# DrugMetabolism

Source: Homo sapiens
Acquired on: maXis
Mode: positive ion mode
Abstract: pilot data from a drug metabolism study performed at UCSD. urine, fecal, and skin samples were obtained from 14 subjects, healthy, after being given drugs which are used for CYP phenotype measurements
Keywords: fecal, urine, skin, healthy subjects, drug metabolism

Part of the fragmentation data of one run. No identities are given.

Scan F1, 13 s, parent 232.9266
214.9159 100
232.9278 63
176.9408 25
204.9335 23
158.9281 14
186.9231 13
140.9148 11
87.0479 10
170.9448 10
144.9836 10
172.9350 9
198.9355 9
216.9608 9
222.9349 9
143.9886 9
170.9152 9
221.0826 8
188.9071 8
112.9228 7
226.9129 4

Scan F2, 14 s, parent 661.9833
659.9902 100
203.0541 46
112.8963 42
114.8906 38
98.9202 31
216.9216 31
219.0221 28
578.8757 26
592.8502 24
403.0023 23
428.6711 21
456.6997 21
576.8934 21
222.8706 20
288.7708 19
96.9196 18
212.8326 16
588.8209 16
508.8830 16
534.9017 16
238.8391 15
565.0697 14

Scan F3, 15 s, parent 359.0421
359.0429 100
269.0472 16
301.0352 7
255.0306 5
199.9880 4
204.0208 4
226.0044 3
257.0504 2
313.0270 2
138.0511 2
177.0190 2
287.0565 1
100.9183 1
114.8943 1
146.0235 1
96.9211 1
162.9350 1
178.0542 1
205.0962 1
121.0031 1
160.0304 1
175.0463 1

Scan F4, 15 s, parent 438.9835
403.0067 100
256.8185 25
381.0249 23
80.9478 22
206.8950 10
398.9913 9
337.0344 8
198.8625 7
199.9898 7
276.9917 7
196.8618 7
261.0035 7
258.8148 6
293.0943 6
140.9008 6
160.0585 6
112.8928 5
337.0623 5
142.8986 5
404.0097 5
209.0300 5
244.8831 5

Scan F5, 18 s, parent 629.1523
337.0612 100
315.0789 13
338.0643 10
629.1506 6
339.0631 3
204.0257 3
279.0583 3
203.0766 2
247.0640 2
221.0861 1
353.0321 1
316.0831 1

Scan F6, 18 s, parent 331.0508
331.0522 100
287.0519 16
243.0694 11
269.0452 8
181.0617 8
192.0426 4
125.1088 4
162.0432 4
288.1471 4
80.9509 4
165.0325 4
305.0567 4
306.0729 4
285.0367 3
203.0591 3
102.0547 3
195.0369 3
204.0797 3
152.9954 3
247.0593 3
288.0504 3
170.0090 3

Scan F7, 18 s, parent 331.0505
331.0529 100
243.0639 18
287.0509 16
305.0578 14
269.0446 9
207.0410 8
180.9021 7
261.0699 7
225.0487 6
211.0659 6
306.0419 5
173.0483 5
214.8335 5
251.0355 4
128.0402 4
97.9898 4
150.9711 4
211.1036 4
271.0165 4
266.8903 4
215.0654 4
235.0577 4

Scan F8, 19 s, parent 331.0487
331.0504 100
305.0644 32
269.0424 28
243.0590 18
225.0551 16
287.0499 13
261.0776 6
164.9261 5
201.0542 5
138.0174 5
150.9607 5
207.0369 5
231.0645 5
136.0345 4
183.0575 4
184.0392 4
224.9855 4
243.0305 4
199.0233 4
270.9303 4
223.0327 4
288.0492 4

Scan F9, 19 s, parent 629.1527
337.0601 100
315.0779 16
338.0650 12
629.1619 7
339.0630 3
204.0208 3
203.0741 2
316.0879 2
233.0496 2
247.0708 1

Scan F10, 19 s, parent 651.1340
315.0786 100
359.0414 82
651.1256 20
316.0821 19
353.0336 5
255.0295 5
360.0411 5
199.9878 5
317.0791 4
361.0304 4
375.0135 4
337.0644 3
225.0807 3
392.7268 3
403.0059 2
283.0223 2
339.0786 2
438.9704 2
472.9816 2
269.0490 2
582.0154 2
142.0406 2

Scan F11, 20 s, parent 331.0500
331.0526 100
287.0516 22
269.0452 17
305.0665 17
243.0645 14
225.0518 9
172.0250 8
199.0714 7
271.0261 7
261.0769 6
162.0566 5
258.9775 4
239.0196 4
191.0361 4
288.0518 4
165.0320 3
289.0343 3
203.0547 3
193.0268 3
323.0672 3
146.0080 3
198.0067 3

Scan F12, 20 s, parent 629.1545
337.0605 100
338.0628 18
315.0736 13
629.1502 10
316.0774 3
339.0573 3
203.0532 1
217.0494 1
150.9772 1
293.0757 1
295.0391 1

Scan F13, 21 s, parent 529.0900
337.0611 100
359.0396 37
191.0164 25
315.0722 8
338.0551 8
274.9625 6
362.0255 6
490.8223 5
151.0439 5
318.9102 5
399.0043 5
203.0791 4
317.0583 4
525.9919 4
310.9454 4
346.0259 4
260.9590 4
214.0049 3
233.0531 3
270.0536 3
217.0565 3
325.0004 3

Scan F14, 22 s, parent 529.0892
337.0608 100
359.0402 37
338.0624 18
353.0230 16
357.0476 11
150.0856 10
212.9879 10
278.9031 10
338.0364 10
304.0141 9
381.0898 9
396.9881 9
165.0453 9
191.0168 9
346.0158 8
315.0766 8
299.0433 8
160.0573 7
339.0635 7
362.9882 7
438.9732 7
191.0379 6

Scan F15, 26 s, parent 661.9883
659.9795 100
315.0814 30
622.0176 21
442.9598 16
438.0068 11
187.9583 11
176.0638 11
642.8905 10
203.0447 10
219.0162 9
373.9527 9
517.9443 9
333.0329 9
366.0331 9
332.0501 8
558.0380 8
321.9948 8
482.0458 8
660.0684 8
483.8569 8
543.0938 8
125.0322 8

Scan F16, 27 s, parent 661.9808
659.9818 100
622.0227 37
315.0749 31
203.0535 27
661.9709 23
560.4733 11
600.1469 10
375.0061 10
309.9522 9
164.9887 8
228.9041 8
539.9939 8
479.8726 7
455.8538 7
532.8752 7

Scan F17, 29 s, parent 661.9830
659.9921 100
622.0356 25
630.4705 12
325.0012 12
386.8581 9
438.4690 9
636.0480 9
393.9676 8
425.7911 8
428.9229 7
522.9438 7
112.8927 6
585.0324 6
519.9086 6
461.9776 6
588.8962 6
528.0450 5
94.1143 4
661.9828 4

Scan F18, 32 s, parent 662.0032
659.9846 100
135.0017 10
272.8506 10
375.0050 10
454.9409 10
492.7511 9
604.8494 9
398.9029 8
639.9045 8
587.2664 8
562.8253 7
645.8187 7
426.6638 6
461.7124 6
507.8658 6
308.7625 5

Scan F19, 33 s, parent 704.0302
644.0129 100
645.0191 11
315.0818 4
525.8069 4
84.0793 3
605.7442 3
236.9624 3
582.6097 3
645.0637 3
476.9305 3
701.0479 3
612.6726 3
84.9074 3
553.0961 3
648.1944 2
529.9020 2
646.0202 2
203.0484 2
643.8997 2
644.1959 2
668.8954 2
587.9913 2

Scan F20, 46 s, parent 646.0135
644.0134 100
643.9556 13
375.0519 4
83.0210 3
323.1991 3
646.0200 3
430.8356 2
441.0020 2
527.9625 2
316.8593 2
494.7802 2
504.8453 2

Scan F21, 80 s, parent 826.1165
622.0248 100
623.0248 17
206.1059 12
807.1852 10
207.0949 9
205.0947 9
743.0986 9
188.0658 8
644.7568 8
588.8179 7
197.9426 7
621.9659 7
208.9628 6
625.0016 6
643.8624 6
287.9411 5
556.7501 5
644.0111 5
247.0119 5
162.8905 5
682.7847 5
716.8956 4

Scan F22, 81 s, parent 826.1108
622.0267 100
623.0357 23
486.9645 11
727.7098 9
644.0616 7
205.0988 7
205.0596 6
651.9061 5
406.8666 5
645.0564 5
188.0646 4
204.8820 4
624.7017 4
329.9512 4
622.9805 4
646.7997 4
657.0867 4
680.7102 4

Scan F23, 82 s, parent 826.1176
622.0270 100
188.0680 29
205.0961 22
623.0297 11
644.0068 10
624.0237 9
189.0724 8
741.1356 7
132.9871 6
646.0122 6
672.7205 6
249.0590 6
602.0320 6
330.1130 6
175.0333 5
558.0172 5
710.7957 5
158.9593 4
696.6241 4
712.7897 4
464.9045 4
644.9396 4

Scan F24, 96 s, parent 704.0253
644.0079 100
645.0123 11
644.9507 4
643.8841 3
318.9014 3
644.8272 2
646.0460 2
316.9460 2
581.7361 2
376.8939 2
574.8108 2
606.7292 2

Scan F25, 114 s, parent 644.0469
446.7701 100
482.8864 71
596.9286 67
389.0464 65
551.4846 65
526.7650 56
538.7976 44
349.3059 42
465.8778 42
586.7932 42

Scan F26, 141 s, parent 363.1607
363.1640 100
361.2334 16
324.9306 11
246.8253 10
301.2101 10
232.9651 8
281.9916 6
220.9386 5
256.8776 5

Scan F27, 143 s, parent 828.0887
828.0931 100
129.1005 21
826.4575 20
820.8467 17
644.0250 17
135.0055 16
226.1197 16
240.1293 15
729.1361 15
529.2640 14
811.4387 14
392.1941 13
248.0902 13
405.7611 13
705.3976 13
789.2380 12
794.0551 12
205.0863 11
90.9771 11
722.7863 10
819.6837 10
821.9311 10

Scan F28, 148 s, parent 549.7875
549.7874 100
110.0705 10
296.1454 9
324.1420 9
453.1794 9
288.9290 6
506.5296 6
170.0915 6
538.2861 6
386.9428 6
473.2469 6
83.0198 5
349.0602 5
175.1210 5
359.1877 5
462.9533 5
464.9209 5
138.0642 5
239.0663 5
325.1574 5
405.1546 5
435.1727 5

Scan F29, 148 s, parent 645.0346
375.9716 100
642.4923 96
314.9953 88
340.8644 88
540.9507 88
409.1302 82
538.0742 74
143.0506 70
150.8938 68
542.9158 68
409.9370 66
498.9460 66
429.7621 60
450.9660 54
472.9785 52
588.9609 48
380.7442 46
570.1636 46
316.9805 44
586.2362 42
607.0038 42
116.0246 40

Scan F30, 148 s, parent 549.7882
549.7819 100
110.0736 10
175.1178 10
324.1443 9
541.2831 8
296.1559 7
297.1555 7
314.2025 7
293.0109 6
435.1941 6
271.0240 6
135.0079 5
444.2819 5
316.1271 4
165.0753 4
307.1195 4
314.9835 4
318.0683 4
405.8899 4
473.7451 4
466.9240 4
466.9579 4

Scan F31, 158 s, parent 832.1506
211.1306 100
644.0113 28
209.1123 19
210.1174 18
424.7054 12
434.1420 10
635.7781 8
90.9757 7
161.0160 7
722.0684 7
135.0003 7
225.1448 7
645.0390 7
540.8951 6
695.6533 6
830.0298 6
648.4863 6
693.6112 6
764.3038 6
650.9275 5
672.8453 5
694.5928 5

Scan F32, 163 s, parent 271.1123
271.1132 100
118.9943 9
186.0174 7
252.8109 7
253.1062 6
109.0999 6

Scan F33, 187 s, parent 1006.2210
644.0118 100
645.0154 30
962.4515 12
762.7175 11
796.1338 8
733.9830 7
931.6929 7
746.6201 6
959.8592 6
905.7641 6
80.9459 6
135.0049 6
885.1756 6
907.6864 6
271.9734 6
278.8942 6
756.8243 6
798.7952 5
563.3709 5
625.8079 5
792.6210 5
743.8954 4

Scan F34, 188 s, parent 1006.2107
644.0074 100
645.0143 41
696.0651 15
545.1133 13
226.9402 11
197.0174 11
204.0893 11
382.7952 11
425.9451 11
403.1976 9
388.8184 9
424.8327 9
490.8076 9
746.1129 9
959.7609 9
426.8324 8
555.2316 8
780.3499 8
455.1953 8
135.0104 8
558.8152 8
730.8546 8

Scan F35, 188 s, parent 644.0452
592.2946 100
228.9314 82
457.3015 80
483.8264 66
518.9695 64
255.2025 60
342.8860 56
641.3569 56
500.9110 54
559.0363 54
334.7815 52
465.8582 52
590.3826 46
458.8849 44
135.0069 42
446.7868 40
472.0638 38
568.9429 38
625.2912 38
481.0633 36
190.9200 32

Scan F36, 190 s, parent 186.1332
163.1133 100
145.1016 26
181.1518 6
99.0620 6
164.1173 6
182.1251 4
127.0887 4
128.0944 4
181.0820 4
181.1238 4
143.1142 3
162.9907 3

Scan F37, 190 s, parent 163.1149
149.0636 100
119.0434 61
137.0544 56
101.0346 33
128.0525 26
139.0540 21
140.0630 17
140.0423 15
98.0277 13
163.1156 13
131.0547 11
122.0492 10
146.1035 10
85.1012 10
160.0701 10
136.0264 9
102.8640 7

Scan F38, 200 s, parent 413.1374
142.9372 100
326.9126 13
330.1562 10
248.9677 9
413.1338 8
107.0851 8
310.9126 7
144.9459 7
160.9450 6
152.9459 6
208.8967 6
142.9075 5

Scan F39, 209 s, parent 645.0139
342.1116 100
614.2690 93
309.1310 91
403.0129 79
448.8340 79
522.7462 79
276.1172 77
312.8921 70
559.7491 67
602.0291 67
415.3217 60
413.3128 56
450.9785 53
491.1286 53
522.9975 53
486.7618 49
536.8342 49
542.9756 44
645.0207 44
408.7115 42
444.9426 42
462.8389 42

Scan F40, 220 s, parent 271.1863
271.1845 100
255.1475 16
211.0733 9
156.9573 8
252.8135 7
254.2403 6
158.9621 6
176.9090 6
190.9558 5
224.8766 5
269.2020 5
210.9598 3

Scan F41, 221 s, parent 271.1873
271.1876 100
195.1337 40
136.0455 27
268.0299 26
253.0269 25
256.2613 23
230.9877 20
184.0994 16

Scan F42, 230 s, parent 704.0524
644.0067 100
645.0168 13
82.9452 9
425.2138 8
665.0712 8
384.9944 8
648.9433 7
268.8789 6
546.8642 6
644.1129 6
212.1396 6
623.1241 6
404.8998 5
560.7424 5
668.4161 5
642.1599 5
540.6904 5
436.6767 5
299.1378 5
528.2495 4
552.9443 4
645.0987 4

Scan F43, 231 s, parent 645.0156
335.0847 100
645.0212 97
642.3074 81
408.8548 66
313.0941 62
400.9101 57
412.8884 55
453.0362 55
350.7446 53
473.3370 50
550.9908 50
608.2543 48
340.0320 47
240.9420 40
370.8394 40
427.0605 38
480.8603 38
514.9691 38
543.1467 38
357.1472 36
450.8910 36
478.6912 34

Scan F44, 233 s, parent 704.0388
644.0078 100
645.0178 20
80.9468 14
696.9495 8
641.9965 6
453.7990 5
505.7601 4
395.9658 4
366.7610 4
407.2044 4
471.2880 4
600.8289 4
634.3803 3
642.9998 3
429.0566 3
491.9394 2

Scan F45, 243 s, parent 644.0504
437.1848 100
438.2047 79
360.8994 69
230.2504 67
384.9119 64
490.8442 62
508.9497 55
514.1139 55
271.1450 53
405.0545 53
283.0212 45
538.6836 45
559.0754 45
441.2033 43
583.1030 43
584.9968 43
603.0341 43
421.0498 41
470.7453 41
585.2159 41
622.9702 40
291.8448 33

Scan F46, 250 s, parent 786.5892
184.0706 100
182.1331 14
431.6977 14
216.9261 12
576.9967 11
478.9682 11
166.0376 10
460.8732 9
90.9698 9
200.8919 9
663.7213 9
600.5018 8
368.2000 7
210.9743 7
560.6979 7
712.9775 7
261.1199 7
396.9166 7
586.1594 7
633.0094 7
131.0062 6
646.7136 6

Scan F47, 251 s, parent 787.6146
184.0698 100
612.8866 13
654.3210 12
366.9769 10
254.8262 9
519.0116 9
606.8593 9
185.0786 9
440.1172 8
696.9904 8
726.0193 8
606.8105 7
574.8010 7
634.7275 7
396.9297 6
496.9946 6
661.0245 6
738.9969 5
767.3159 5
753.1364 5

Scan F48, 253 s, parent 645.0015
643.2833 100
261.1092 63
550.8072 53
392.8945 48
135.0016 47
607.2562 45
385.2762 44
389.2127 41
586.0225 41
460.9240 38
493.9974 37
498.7159 37
534.7919 37
537.0204 36
316.7903 34
457.7990 34
642.3256 34
463.2090 30
586.9421 30
351.8813 29
549.2193 29
587.8818 29

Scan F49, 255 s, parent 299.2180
299.2185 100
224.1084 7
283.2800 5
267.0312 5
267.0144 4
283.0508 4
275.1104 3
229.1134 3

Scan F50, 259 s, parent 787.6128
184.0714 100
605.7717 4
530.8288 4
648.9839 4
672.9158 4
170.8620 3
600.5020 3
526.9333 3
635.0554 3
721.0098 3
655.8578 3
718.3063 3
446.1705 3
518.2662 3
693.9537 3
262.0331 3
548.6865 3
763.9655 3
785.0439 3
458.7384 3
393.0892 3
304.8218 2

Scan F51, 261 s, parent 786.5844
184.0712 100
185.0719 11
170.0195 5
656.6909 5
636.7908 4
603.1050 4
642.7496 4
651.2411 4
700.6910 4
783.0418 4
638.2058 4
656.5925 4
658.0290 4
448.0816 4
700.8786 4
544.7748 3
539.0485 3
599.5453 3
297.0693 3
495.9955 3
657.0677 3
498.7390 3

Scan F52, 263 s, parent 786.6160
184.0703 100
185.0747 10
709.7863 6
609.2632 5
296.0495 5
610.7213 4
673.0336 4
362.8665 4
275.2873 4
568.8194 4
502.3447 4
626.7072 4
323.0535 4
525.3759 3
719.8148 3
186.0778 3
642.7589 3
604.7369 3
722.8927 3
784.8549 3
251.1963 3
535.0434 3

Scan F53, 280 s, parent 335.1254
335.1275 100
80.9455 20
235.1661 13
275.1910 11
295.1692 9
293.9394 9
215.1008 8
266.8734 8
333.3187 8
318.8750 5

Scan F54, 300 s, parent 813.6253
184.0727 100
813.6212 13
185.0756 10
810.6041 7
810.5742 6
196.8592 4
811.6799 3
809.5886 3
604.5281 3
503.2404 3
627.5153 3
263.1962 3
547.6901 3
593.3125 2
613.7233 2
124.9962 2
511.1769 2
626.4514 2
672.4315 2
146.9786 2
435.1880 2
502.2742 2

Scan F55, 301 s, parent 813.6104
184.0719 100
813.6213 16
809.5820 13
810.6136 10
811.5991 5
626.5198 5
185.0760 4
746.5523 3
146.9800 3
174.9552 3
339.1827 3
326.2831 3
706.0251 2
120.9660 2
809.6548 2
765.9235 2
524.3154 2
325.2624 2
489.2703 2
612.2206 2
751.4985 2
233.1134 2

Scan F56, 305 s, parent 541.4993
541.5014 100
523.4900 35
485.1200 17
273.1771 16
523.4157 12
403.3132 10
180.0739 9
503.2754 9
437.1212 9
473.2598 9
507.3629 9
455.8454 8
524.4810 7
443.1320 7
250.0700 7
268.9671 7
502.4032 7
521.1126 7
371.9596 6
376.1223 6
410.7291 6
310.1901 6

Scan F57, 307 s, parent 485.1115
485.1164 100
90.0530 14
482.8231 13
263.1906 12
153.1296 12
479.0898 11
217.9543 11
171.1342 10
369.2756 10
223.0582 10
451.3249 10
180.8667 9
401.3314 9
179.1466 9
429.3249 9
165.1582 8
373.2658 8
465.3501 7
135.0765 7
176.9912 7
388.8963 7
483.2615 7

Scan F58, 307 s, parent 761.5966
184.0710 100
761.5904 18
185.0742 9
758.5810 4
758.5463 4
186.0720 3
459.8556 3
124.9993 3
756.1078 3
86.0970 2
478.3327 2
704.9390 2
724.3032 2
97.0607 2
547.8215 2
625.8583 2
450.2661 2
489.2723 2
463.2077 2
553.7233 2
604.3663 2
184.1241 2

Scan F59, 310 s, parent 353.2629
331.3004 100
313.2943 38
101.0407 27
113.0771 25
121.0643 25
296.2754 19
163.1133 18
349.3164 17
333.2954 16
208.8842 14
205.1645 12
120.9853 12
147.0157 12
332.3080 12
251.0560 11
131.0896 11
111.1144 10
335.2691 10
350.3274 10
90.9759 10
295.2860 10
114.0816 9

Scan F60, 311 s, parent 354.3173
331.3038 100
313.2916 61
332.3012 24
314.2900 18
157.1040 18
113.0795 17
181.1217 13
75.0258 11
125.0755 11
219.8641 11
313.2531 11
131.0861 10
145.1039 10
199.9917 10
97.0989 9
140.0949 9
337.3003 9
137.1276 9
107.9644 9
77.0064 9
149.0935 9
126.0705 8

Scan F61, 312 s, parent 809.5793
184.0721 100
809.5882 26
749.5156 9
146.9808 7
625.5126 6
353.2643 6
604.5350 4
750.5072 4
354.2679 3
626.5190 3
340.2169 3
164.9909 2
627.5156 2
751.5051 2
229.0470 2
805.5679 2
603.5330 2
78.8895 2
81.0675 2
194.1319 2
475.2293 2
726.9448 2

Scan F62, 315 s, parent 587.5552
587.5494 100
507.3509 11
338.1536 10
539.0252 10
303.8971 9
225.0375 7
531.9690 7
421.7595 6
503.1298 6
585.4391 6
173.9134 6
221.0058 6
585.3751 6
201.0148 5
445.1731 5
132.9850 4
327.8184 4
516.2586 4
295.1667 4
370.9638 4
502.3072 4
200.8543 3

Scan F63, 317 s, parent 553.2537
553.2571 100
550.6358 51
551.6432 24
223.0823 12
190.9017 10
353.2714 9
508.7332 8
375.9005 8
262.8736 7
402.9214 7
478.3419 7
513.2869 7
390.9057 6
353.2468 6
544.9522 5
551.2914 5
